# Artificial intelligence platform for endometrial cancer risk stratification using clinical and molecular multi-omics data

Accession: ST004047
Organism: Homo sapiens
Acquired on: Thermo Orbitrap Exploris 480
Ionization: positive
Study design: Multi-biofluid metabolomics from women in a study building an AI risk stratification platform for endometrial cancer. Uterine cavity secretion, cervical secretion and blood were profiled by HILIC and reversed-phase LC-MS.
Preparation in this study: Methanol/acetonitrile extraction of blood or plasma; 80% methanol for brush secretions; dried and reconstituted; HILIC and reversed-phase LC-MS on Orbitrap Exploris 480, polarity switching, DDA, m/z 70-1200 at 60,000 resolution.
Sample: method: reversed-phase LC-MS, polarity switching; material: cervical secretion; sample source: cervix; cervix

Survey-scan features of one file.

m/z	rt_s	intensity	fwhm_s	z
601.092	39	4.5e6	3	-
515.008	39	2.3e8	4	1
433.004	39	1.3e8	5	1
597.011	39	1.1e8	4	1
530.981	39	9.5e7	3	1
679.013	39	9.2e7	4	1
284.973	39	6.6e7	5	1
448.978	39	5.1e7	4	1
612.984	39	4.5e7	3	1
694.987	39	4.1e7	3	1
858.993	39	3.4e7	3	1
776.990	39	3.1e7	3	1
546.955	39	2.7e7	3	1
202.969	39	2.6e7	5	1
366.975	39	1.3e7	4	1
464.952	39	1.3e7	3	1
628.958	39	1.1e7	3	1
710.961	39	1.0e7	3	1
120.966	39	9.8e6	6	-
792.965	39	9.6e6	3	-
1089.029	39	8.4e6	3	1
874.967	39	8.3e6	3	-
300.946	39	8.1e6	5	-
393.083	39	7.9e6	9	1
136.940	39	4.9e6	5	-
933.010	39	4.8e6	3	-
1105.003	39	4.8e6	3	-
974.012	39	4.4e6	2	-
818.975	40	2.0e7	3	-
736.973	40	1.7e7	3	-
654.970	40	1.6e7	3	1
900.979	40	1.1e7	3	-
834.949	40	9.1e6	4	-
752.945	40	8.7e6	3	-
670.943	40	7.2e6	3	-
820.975	40	6.8e6	2	-
738.970	40	5.7e6	2	-
982.984	40	5.0e6	3	-
836.947	40	4.7e6	3	-
244.954	41	5.3e7	3	1
490.963	41	2.6e7	3	-
260.928	41	2.2e7	3	-
80.948	41	1.9e7	3	-
572.966	41	1.7e7	3	-
408.960	41	1.6e7	3	-
466.919	41	1.0e7	3	-
262.926	41	9.2e6	3	-
506.937	41	9.2e6	3	-
492.960	41	8.5e6	3	-
468.916	41	7.6e6	2	-
424.934	41	7.5e6	2	-
588.940	41	7.2e6	3	-
712.928	41	6.8e6	2	-
630.925	41	6.6e6	2	-
548.922	41	6.6e6	2	-
276.902	41	6.0e6	3	-
410.957	41	5.6e6	2	-
482.893	41	5.5e6	3	-
550.919	41	5.2e6	2	-
508.935	41	4.4e6	3	-
714.925	41	4.2e6	2	-
104.107	41	1.1e8	3	1
96.922	41	1.4e7	3	-
333.992	41	1.2e7	3	-
112.896	41	8.8e6	3	-
82.945	41	7.1e6	4	-
98.919	41	4.7e6	3	-
169.986	42	4.3e7	4	1
191.040	42	1.3e7	3	1
185.960	42	8.9e6	4	-
280.092	42	7.9e6	3	-
184.095	42	5.0e6	3	-
134.019	42	4.8e6	3	-
251.989	42	4.8e6	3	-
309.948	42	4.5e6	3	-
203.053	43	3.5e7	4	1
148.004	43	1.5e7	4	-
140.068	43	9.9e6	3	-
136.048	43	8.4e6	3	-
169.058	43	5.1e6	3	-
175.058	43	4.8e6	4	-
114.066	43	2.2e7	3	1
365.105	44	8.1e7	4	1
162.113	44	3.9e7	5	1
381.079	44	2.0e7	4	1
118.086	44	2.0e7	7	-
84.044	44	5.3e6	2	-
126.022	44	4.9e6	7	-
527.158	45	6.0e7	4	1
116.071	45	3.0e7	3	1
130.050	45	1.1e7	9	1
543.132	45	9.9e6	4	1
130.109	45	8.2e6	3	-
70.065	45	7.3e6	3	-
90.055	45	6.9e6	4	-
147.076	45	4.4e6	7	1
689.211	45	1.9e7	5	1
148.060	45	8.3e6	6	1
82.945	45	5.3e6	5	-
187.058	45	4.9e6	5	-
